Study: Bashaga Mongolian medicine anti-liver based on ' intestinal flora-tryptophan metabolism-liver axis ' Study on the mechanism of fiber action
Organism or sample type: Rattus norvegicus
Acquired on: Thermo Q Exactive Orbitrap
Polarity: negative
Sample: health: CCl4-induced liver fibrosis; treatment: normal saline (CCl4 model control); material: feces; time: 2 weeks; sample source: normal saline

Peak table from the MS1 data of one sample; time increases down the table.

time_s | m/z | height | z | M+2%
687 | 115.8858 | 8.9e4 | - | -
687 | 537.8732 | 7.4e4 | - | -
687 | 227.8299 | 5.0e4 | - | -
687 | 818.7309 | 4.9e4 | - | -
687 | 578.7461 | 4.7e4 | - | -
687 | 116.8936 | 2.7e4 | - | -
689 | 198.8636 | 2.4e5 | - | -
689 | 497.2581 | 2.0e5 | 1 | -
689 | 541.8164 | 1.6e5 | - | -
689 | 519.2417 | 1.5e5 | - | -
689 | 286.8836 | 1.5e5 | - | -
689 | 493.7686 | 7.2e4 | - | -
689 | 663.7231 | 5.6e4 | - | -
689 | 314.8344 | 5.5e4 | - | -
689 | 400.8561 | 4.7e4 | - | -
689 | 596.9639 | 4.6e4 | - | -
689 | 537.3249 | 2.1e4 | - | -
691 | 244.8484 | 9.5e4 | - | -
691 | 629.8113 | 6.2e4 | - | -
691 | 393.2315 | 4.7e4 | - | -
691 | 224.8265 | 4.0e4 | - | -
693 | 253.7935 | 2.8e5 | 1 | 86
693 | 593.4787 | 1.5e5 | - | -
693 | 202.8567 | 1.3e5 | - | -
693 | 310.8416 | 7.1e4 | - | -
693 | 594.9671 | 5.6e4 | - | -
695 | 591.4627 | 1.4e5 | - | -
695 | 243.8939 | 1.2e5 | - | -
695 | 397.3321 | 9.2e4 | - | -
695 | 356.9565 | 7.4e4 | - | -
695 | 257.7882 | 6.7e4 | - | -
695 | 567.7684 | 5.5e4 | - | -
695 | 708.9384 | 2.0e4 | - | -
698 | 603.4622 | 4.7e4 | - | -
698 | 237.8388 | 2.6e4 | - | -
700 | 249.9967 | 2.0e5 | 1 | -
700 | 423.3482 | 1.9e5 | - | -
702 | 366.9398 | 2.6e5 | - | -
702 | 558.9247 | 1.9e5 | - | -
702 | 368.9368 | 1.0e5 | - | -
702 | 560.9208 | 9.6e4 | - | -
702 | 614.9523 | 8.9e4 | - | -
702 | 159.8858 | 7.6e4 | - | -
702 | 509.2938 | 6.0e4 | - | -
704 | 341.2695 | 1.0e5 | - | -
704 | 566.2761 | 9.8e4 | 1 | -
704 | 264.9446 | 9.2e4 | - | -
704 | 651.2537 | 6.6e4 | - | -
704 | 161.8835 | 5.6e4 | - | -
704 | 471.2791 | 5.0e4 | - | -
704 | 652.7456 | 4.3e4 | - | -
704 | 265.1479 | 2.3e4 | - | -
704 | 372.8614 | 1.7e4 | - | -
706 | 525.3254 | 1.9e5 | 1 | -
706 | 221.8740 | 1.0e5 | - | -
706 | 223.8718 | 9.1e4 | - | -
706 | 481.1237 | 5.9e4 | - | -
706 | 566.1013 | 5.2e4 | - | -
706 | 240.9018 | 5.1e4 | - | -
706 | 166.0217 | 2.1e4 | - | -
708 | 903.7073 | 3.7e4 | - | -
708 | 223.8268 | 1.8e4 | - | -
710 | 417.8726 | 1.0e5 | - | -
710 | 146.9707 | 6.2e4 | - | -
710 | 224.8031 | 5.6e4 | - | -
710 | 493.2992 | 3.4e4 | - | -
713 | 353.2003 | 1.5e5 | - | -
713 | 511.2734 | 8.7e4 | - | -
713 | 512.2767 | 5.3e4 | - | -
713 | 261.8388 | 3.8e4 | - | -
715 | 100.9596 | 1.4e5 | - | -
715 | 505.2627 | 1.1e5 | - | -
715 | 436.9396 | 4.3e4 | - | -
715 | 147.0127 | 2.4e4 | - | -
715 | 145.0508 | 1.5e4 | - | -
717 | 517.2266 | 1.8e5 | - | -
717 | 180.9995 | 5.6e4 | - | -
717 | 402.8953 | 5.1e4 | - | -
717 | 487.8734 | 3.7e4 | - | -
717 | 552.8206 | 1.6e4 | - | -
719 | 672.8046 | 7.1e4 | - | -
719 | 223.8406 | 1.7e4 | - | -
721 | 397.1684 | 1.2e5 | - | -
721 | 403.9027 | 8.9e4 | - | -
721 | 211.8821 | 5.1e4 | - | -
721 | 527.3043 | 4.5e4 | - | -
721 | 232.9401 | 4.1e4 | - | -
721 | 147.9690 | 3.9e4 | - | -
721 | 155.0352 | 3.6e4 | - | -
721 | 104.0240 | 1.9e4 | - | -
723 | 382.2210 | 1.9e5 | - | -
723 | 137.0093 | 1.7e5 | - | -
723 | 148.9691 | 1.7e5 | - | -
723 | 147.9619 | 1.1e5 | - | -
723 | 142.9227 | 1.1e5 | - | -
723 | 173.9647 | 9.1e4 | - | -
723 | 146.9709 | 7.0e4 | - | -
723 | 360.7147 | 6.9e4 | - | -
723 | 620.8346 | 5.9e4 | - | -
723 | 365.2308 | 5.9e4 | - | -
723 | 815.7904 | 4.4e4 | - | -
723 | 526.9114 | 4.3e4 | - | -
723 | 743.8121 | 4.2e4 | - | -
723 | 244.0018 | 4.1e4 | - | -
723 | 133.9984 | 3.8e4 | - | -
723 | 668.4740 | 2.3e4 | - | -
723 | 875.7671 | 2.0e4 | - | -
723 | 215.9934 | 1.9e4 | - | -
725 | 511.3095 | 1.3e5 | 1 | -
725 | 552.8979 | 1.0e5 | - | -
725 | 144.0192 | 9.9e4 | - | -
725 | 244.9032 | 8.3e4 | - | -
725 | 171.0303 | 7.8e4 | - | -
725 | 605.4784 | 7.8e4 | - | -
725 | 362.7142 | 6.4e4 | - | -
725 | 757.7815 | 5.5e4 | - | -
725 | 598.5158 | 4.8e4 | - | -
725 | 187.9085 | 1.7e4 | - | -
728 | 475.8811 | 1.1e5 | - | -
728 | 118.0033 | 7.6e4 | - | -
728 | 441.9340 | 5.7e4 | - | -
728 | 809.7948 | 5.6e4 | - | -
728 | 211.0256 | 5.4e4 | - | -
728 | 343.9208 | 4.8e4 | - | -
728 | 119.0237 | 3.9e4 | - | -
728 | 258.9428 | 3.2e4 | - | -
730 | 246.8952 | 3.3e5 | - | -
730 | 220.9480 | 3.0e5 | - | -
730 | 554.8634 | 1.6e5 | - | -
730 | 196.0257 | 1.6e5 | - | -
730 | 121.0031 | 1.1e5 | - | -
730 | 390.9038 | 9.8e4 | - | -
730 | 245.8893 | 9.3e4 | - | -
730 | 587.8273 | 9.2e4 | - | -
730 | 535.8576 | 7.7e4 | - | -
730 | 197.0098 | 6.9e4 | - | -
730 | 305.9261 | 6.0e4 | - | -
730 | 148.0142 | 5.5e4 | - | -
730 | 705.8119 | 5.0e4 | - | -
730 | 240.9018 | 4.4e4 | - | -
730 | 142.0400 | 4.3e4 | - | -
730 | 167.0353 | 4.0e4 | - | -
730 | 149.9861 | 3.7e4 | - | -
730 | 513.8757 | 3.6e4 | - | -
730 | 696.8660 | 3.4e4 | - | -
730 | 279.0095 | 2.2e4 | - | -
730 | 152.9203 | 1.8e4 | - | -
732 | 826.7860 | 4.0e5 | - | -
732 | 218.9055 | 1.9e5 | - | -
732 | 365.9024 | 1.7e5 | - | -
732 | 186.9050 | 1.5e5 | - | -
732 | 141.0195 | 1.5e5 | - | -
732 | 241.8987 | 1.4e5 | - | -
732 | 639.8406 | 1.2e5 | - | -
732 | 203.0204 | 1.1e5 | - | -
732 | 199.9010 | 1.1e5 | - | -
732 | 502.8502 | 1.1e5 | - | -
732 | 193.0862 | 1.0e5 | - | -
732 | 488.8805 | 9.0e4 | - | -
732 | 195.9053 | 8.6e4 | - | -
732 | 450.8803 | 8.2e4 | - | -
732 | 382.9428 | 5.8e4 | - | -
732 | 180.8895 | 5.6e4 | - | -
732 | 842.7592 | 4.8e4 | - | -
732 | 117.0190 | 4.7e4 | - | -
732 | 165.9156 | 4.6e4 | - | -
732 | 828.7885 | 3.9e4 | - | -
732 | 505.2995 | 3.7e4 | - | -
732 | 790.7910 | 2.0e4 | - | -
734 | 249.8916 | 2.8e5 | - | -
734 | 911.7633 | 2.6e5 | - | -
734 | 226.9087 | 2.6e5 | - | -
734 | 182.9184 | 2.5e5 | - | -
734 | 131.0352 | 1.5e5 | - | -
734 | 121.0282 | 1.4e5 | - | -
734 | 996.7401 | 1.3e5 | - | -
734 | 228.9042 | 1.3e5 | - | -
734 | 328.0523 | 1.3e5 | - | -
734 | 116.0241 | 1.2e5 | - | -
734 | 356.0471 | 1.1e5 | - | -
734 | 519.2421 | 1.1e5 | - | -
734 | 421.2263 | 9.6e4 | - | -
734 | 115.8858 | 9.4e4 | - | -
734 | 107.9549 | 9.3e4 | - | -
734 | 264.9445 | 8.9e4 | - | -
734 | 146.0349 | 8.8e4 | - | -
734 | 173.9252 | 8.4e4 | - | -
734 | 218.8761 | 8.1e4 | - | -
734 | 724.8178 | 7.6e4 | - | -
734 | 198.9036 | 7.5e4 | - | -
734 | 658.8353 | 5.9e4 | - | -
734 | 130.0399 | 5.9e4 | - | -
734 | 176.0456 | 5.8e4 | - | -
734 | 207.9139 | 5.7e4 | - | -
734 | 109.9982 | 3.4e4 | - | -
734 | 126.9277 | 3.2e4 | - | -
734 | 346.9302 | 3.1e4 | - | -
734 | 172.0143 | 3.0e4 | - | -
734 | 169.9987 | 2.4e4 | - | -
734 | 101.9795 | 2.2e4 | - | -
